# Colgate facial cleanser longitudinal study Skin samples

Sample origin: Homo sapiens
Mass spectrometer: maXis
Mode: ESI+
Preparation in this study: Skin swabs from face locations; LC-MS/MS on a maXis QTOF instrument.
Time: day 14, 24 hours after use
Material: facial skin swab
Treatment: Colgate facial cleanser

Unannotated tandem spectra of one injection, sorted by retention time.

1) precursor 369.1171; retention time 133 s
137.058 ... 21
140.057 ... 19
161.099 ... 20
178.089 ... 22
183.105 ... 18
209.071 ... 30
267.225 ... 9
269.891 ... 5
273.190 ... 21
289.090 ... 18
309.168 ... 18
312.195 ... 11
317.198 ... 25
326.201 ... 17
335.116 ... 20
335.205 ... 21
342.036 ... 28
352.118 ... 21
367.141 ... 15
367.198 ... 23
369.120 ... 100

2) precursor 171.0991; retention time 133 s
84.955 ... 19
135.091 ... 21
153.076 ... 12
153.126 ... 16
171.097 ... 100

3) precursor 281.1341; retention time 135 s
96.091 ... 72
136.115 ... 69
151.145 ... 49
185.087 ... 56
188.066 ... 97
203.113 ... 50
217.118 ... 73
221.188 ... 64
231.013 ... 40
236.067 ... 97
255.054 ... 40
259.120 ... 68
261.147 ... 47
263.096 ... 100
264.091 ... 54
265.115 ... 72
267.162 ... 46
268.171 ... 54
279.122 ... 100
279.219 ... 50

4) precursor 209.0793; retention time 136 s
179.068 ... 16
194.064 ... 24
203.061 ... 17
209.077 ... 100

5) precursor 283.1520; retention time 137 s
89.059 ... 96
97.105 ... 71
134.064 ... 100
137.133 ... 88
169.051 ... 73
171.140 ... 56
179.182 ... 97
185.072 ... 27
213.147 ... 68
224.119 ... 44
225.110 ... 75
225.222 ... 71
233.070 ... 75
234.989 ... 68
241.211 ... 63
243.231 ... 91
251.254 ... 65
253.083 ... 88
256.024 ... 73
267.160 ... 51
277.118 ... 37
281.095 ... 40

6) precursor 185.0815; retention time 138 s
84.963 ... 8
125.059 ... 10
139.062 ... 11
153.053 ... 18
154.066 ... 7
160.970 ... 11
161.968 ... 10
170.063 ... 10
181.952 ... 5
185.083 ... 100

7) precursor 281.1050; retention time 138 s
77.990 ... 24
135.114 ... 51
169.053 ... 44
181.094 ... 36
182.072 ... 22
184.073 ... 33
185.080 ... 100
191.104 ... 37
194.077 ... 48
196.064 ... 36
197.042 ... 27
206.058 ... 24
218.158 ... 41
219.022 ... 20
219.070 ... 75
221.087 ... 29
223.097 ... 49
237.154 ... 32
238.144 ... 34
240.237 ... 43
250.079 ... 17
253.001 ... 24
262.145 ... 24
263.078 ... 23
263.198 ... 29
265.144 ... 24
279.128 ... 43
281.103 ... 79

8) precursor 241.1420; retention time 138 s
97.065 ... 7
102.091 ... 11
107.085 ... 12
132.105 ... 13
149.091 ... 9
165.099 ... 9
169.139 ... 11
171.142 ... 11
197.133 ... 13
199.104 ... 11
205.193 ... 6
207.117 ... 10
207.154 ... 9
216.033 ... 12
223.134 ... 11
223.209 ... 10
224.103 ... 12
224.166 ... 12
225.152 ... 6
241.141 ... 100

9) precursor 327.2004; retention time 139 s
87.043 ... 13
129.100 ... 19
133.089 ... 51
163.056 ... 17
164.031 ... 15
177.109 ... 41
201.134 ... 17
221.111 ... 14
223.019 ... 16
234.239 ... 12
239.157 ... 13
250.040 ... 14
252.119 ... 13
259.123 ... 16
263.084 ... 12
265.147 ... 10
269.134 ... 11
281.250 ... 13
283.168 ... 9
286.073 ... 12
307.150 ... 11
308.131 ... 10
309.161 ... 22
309.211 ... 10
325.157 ... 16
325.189 ... 14
325.271 ... 29
327.202 ... 100

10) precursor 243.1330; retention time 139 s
109.058 ... 19
132.111 ... 25
144.104 ... 12
161.133 ... 19
167.114 ... 33
171.104 ... 13
183.101 ... 4
184.141 ... 11
189.010 ... 18
197.130 ... 35
200.122 ... 18
201.188 ... 18
208.181 ... 4
225.115 ... 14
225.151 ... 13
227.103 ... 18
241.126 ... 12
243.130 ... 100

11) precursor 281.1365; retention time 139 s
89.026 ... 16
114.102 ... 17
137.098 ... 13
151.077 ... 9
177.166 ... 14
179.103 ... 8
181.079 ... 13
184.031 ... 4
196.118 ... 19
199.173 ... 16
222.152 ... 17
223.096 ... 10
245.096 ... 9
259.074 ... 14
263.235 ... 10
265.137 ... 9
279.120 ... 13
279.232 ... 14
279.294 ... 5
281.134 ... 100

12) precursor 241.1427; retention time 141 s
99.084 ... 16
120.084 ... 4
132.103 ... 11
135.043 ... 4
141.097 ... 10
153.131 ... 15
156.068 ... 11
180.104 ... 10
183.104 ... 12
197.128 ... 11
200.198 ... 8
205.113 ... 8
205.201 ... 14
223.098 ... 8
223.146 ... 13
223.165 ... 18
224.142 ... 7
228.131 ... 9
239.094 ... 9
241.140 ... 100

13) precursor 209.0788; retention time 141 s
186.988 ... 4
209.078 ... 100

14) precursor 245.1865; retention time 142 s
86.097 ... 18
121.066 ... 16
124.083 ... 15
130.050 ... 14
135.085 ... 20
151.112 ... 19
169.082 ... 13
191.138 ... 14
202.145 ... 24
218.047 ... 24
225.019 ... 22
229.100 ... 14
229.127 ... 15
230.139 ... 12
245.190 ... 100

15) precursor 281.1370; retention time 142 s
95.086 ... 12
109.063 ... 10
120.081 ... 14
121.104 ... 4
135.115 ... 9
159.105 ... 9
163.063 ... 10
165.091 ... 9
166.124 ... 12
167.137 ... 7
177.104 ... 7
191.074 ... 11
211.171 ... 11
213.055 ... 6
223.095 ... 7
231.126 ... 10
235.119 ... 8
240.134 ... 9
247.119 ... 9
251.119 ... 6
259.087 ... 6
263.244 ... 6
264.122 ... 11
279.157 ... 6
281.133 ... 100

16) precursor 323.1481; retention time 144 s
95.080 ... 14
101.052 ... 14
115.075 ... 20
116.081 ... 5
177.161 ... 21
181.046 ... 9
185.130 ... 19
211.069 ... 11
219.012 ... 20
223.125 ... 12
232.095 ... 8
237.154 ... 12
261.115 ... 11
265.142 ... 20
276.174 ... 10
278.162 ... 18
293.057 ... 15
296.235 ... 17
301.095 ... 14
303.071 ... 16
305.127 ... 14
306.164 ... 11
307.141 ... 20
321.239 ... 9
323.151 ... 100

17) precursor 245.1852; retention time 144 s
86.096 ... 29
147.081 ... 10
153.187 ... 4
157.072 ... 15
185.100 ... 19
187.078 ... 11
197.118 ... 15
209.161 ... 10
211.138 ... 15
227.123 ... 13
245.188 ... 100

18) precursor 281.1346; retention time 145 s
95.092 ... 54
205.051 ... 23
205.086 ... 25
207.177 ... 22
219.207 ... 28
221.072 ... 12
222.119 ... 24
233.119 ... 23
237.166 ... 19
247.128 ... 23
263.236 ... 67
265.138 ... 32
265.262 ... 31
265.868 ... 16
277.163 ... 21
279.118 ... 100
279.183 ... 31
279.222 ... 39

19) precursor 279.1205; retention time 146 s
86.096 ... 15
120.083 ... 11
141.098 ... 9
149.027 ... 6
157.121 ... 8
160.110 ... 5
163.025 ... 7
163.076 ... 6
166.086 ... 9
171.113 ... 10
176.998 ... 9
191.086 ... 6
203.071 ... 4
207.137 ... 6
209.035 ... 8
243.128 ... 12
279.120 ... 100

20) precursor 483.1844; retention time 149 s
137.054 ... 4
150.074 ... 3
153.069 ... 4
180.033 ... 3
182.088 ... 5
195.075 ... 4
196.078 ... 3
222.101 ... 6
230.160 ... 4
231.058 ... 3
239.083 ... 4
249.115 ... 3
251.037 ... 3
255.113 ... 3
258.109 ... 3
260.057 ... 3
265.095 ... 3
281.108 ... 5
283.151 ... 10
310.176 ... 5
315.123 ... 7
404.206 ... 5
443.123 ... 4
448.247 ... 4
465.269 ... 3
481.254 ... 11
481.286 ... 6
483.178 ... 100

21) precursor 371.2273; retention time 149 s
133.083 ... 26
147.072 ... 43
175.053 ... 43
181.036 ... 100
181.053 ... 74
188.110 ... 73
199.105 ... 61
209.112 ... 77
211.129 ... 57
221.134 ... 96
239.149 ... 39
283.172 ... 89
293.181 ... 64
307.196 ... 53
309.172 ... 68
328.081 ... 39
336.151 ... 70
341.101 ... 57
343.098 ... 89
345.083 ... 42
353.196 ... 16
369.136 ... 51
369.187 ... 39
369.299 ... 91
369.353 ... 59
369.688 ... 18

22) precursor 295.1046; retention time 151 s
95.047 ... 38
97.029 ... 61
99.046 ... 50
119.084 ... 56
133.046 ... 60
134.051 ... 51
141.091 ... 44
152.055 ... 58
157.125 ... 47
168.852 ... 14
176.088 ... 32
179.069 ... 55
193.054 ... 38
194.115 ... 31
211.072 ... 43
233.074 ... 33
237.223 ... 31
245.129 ... 42
252.081 ... 33
257.119 ... 32
259.146 ... 27
277.180 ... 17
279.197 ... 36
293.110 ... 100

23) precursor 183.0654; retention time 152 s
95.045 ... 8
97.976 ... 5
98.972 ... 20
140.050 ... 19
141.957 ... 26
155.071 ... 30
160.993 ... 5
165.087 ... 16
166.100 ... 20
177.989 ... 15
183.063 ... 100

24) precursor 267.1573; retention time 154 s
125.099 ... 3
133.050 ... 3
187.072 ... 2
237.105 ... 2
249.111 ... 54
250.113 ... 7
267.154 ... 100

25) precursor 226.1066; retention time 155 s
95.083 ... 6
99.042 ... 9
101.059 ... 7
113.019 ... 6
120.085 ... 12
123.076 ... 10
123.119 ... 12
127.076 ... 11
135.078 ... 8
137.054 ... 7
139.045 ... 8
149.063 ... 12
153.086 ... 7
155.811 ... 8
163.116 ... 10
166.059 ... 8
166.126 ... 7
167.062 ... 5
179.976 ... 9
184.926 ... 11
184.989 ... 5
185.084 ... 8
191.140 ... 11
207.133 ... 19
208.142 ... 7
209.156 ... 11
215.018 ... 3
226.103 ... 100

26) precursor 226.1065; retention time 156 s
93.068 ... 49
95.080 ... 78
99.043 ... 54
101.059 ... 69
109.098 ... 34
113.015 ... 48
119.084 ... 39
127.076 ... 100
133.097 ... 71
154.093 ... 60
165.094 ... 46
173.125 ... 11
179.139 ... 60
191.174 ... 44
207.137 ... 52
209.155 ... 44
210.196 ... 65

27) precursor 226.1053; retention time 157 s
96.091 ... 10
99.048 ... 23
107.082 ... 20
109.102 ... 23
127.073 ... 20
143.106 ... 15
151.113 ... 24
153.096 ... 30
162.135 ... 25
163.115 ... 26
167.066 ... 10
177.058 ... 10
207.096 ... 23
207.131 ... 48
208.144 ... 14
209.108 ... 5
209.155 ... 56
210.158 ... 19
226.107 ... 100

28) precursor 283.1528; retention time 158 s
95.085 ... 8
119.082 ... 8
127.077 ... 7
137.061 ... 8
137.140 ... 2
139.054 ... 8
155.101 ... 8
173.026 ... 8
183.096 ... 5
184.097 ... 5
193.088 ... 6
203.111 ... 7
239.198 ... 2
243.224 ... 5
247.128 ... 11
247.224 ... 2
255.039 ... 6
260.026 ... 6
265.129 ... 13
265.247 ... 5
266.143 ... 5
267.157 ... 11
267.189 ... 8
281.118 ... 5
281.144 ... 3
281.251 ... 8
283.150 ... 100

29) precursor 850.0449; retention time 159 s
219.104 ... 6
225.923 ... 8
228.907 ... 5
236.967 ... 8
245.932 ... 5
250.111 ... 8
285.148 ... 5
344.949 ... 7
359.933 ... 6
403.061 ... 5
409.087 ... 5
431.951 ... 9
432.941 ... 5
543.968 ... 6
563.147 ... 6
563.961 ... 14
564.963 ... 6
599.109 ... 7
605.196 ... 10
606.230 ... 15
610.212 ... 5
635.966 ... 13
675.972 ... 13
676.980 ... 6
677.994 ... 5
808.001 ... 100
809.003 ... 36
850.051 ... 52

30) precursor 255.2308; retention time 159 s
93.071 ... 17
111.079 ... 14
122.991 ... 12
125.093 ... 31
129.125 ... 13
131.068 ... 17
137.135 ... 16
140.110 ... 12
141.086 ... 15
176.112 ... 15
177.162 ... 11
179.100 ... 11
181.159 ... 18
185.154 ... 33
195.102 ... 22
197.182 ... 17
204.101 ... 13
209.149 ... 13
213.110 ... 17
214.145 ... 21
219.207 ... 16
220.211 ... 12
231.055 ... 34
237.142 ... 13
237.222 ... 21
253.046 ... 16
253.134 ... 13
255.228 ... 100
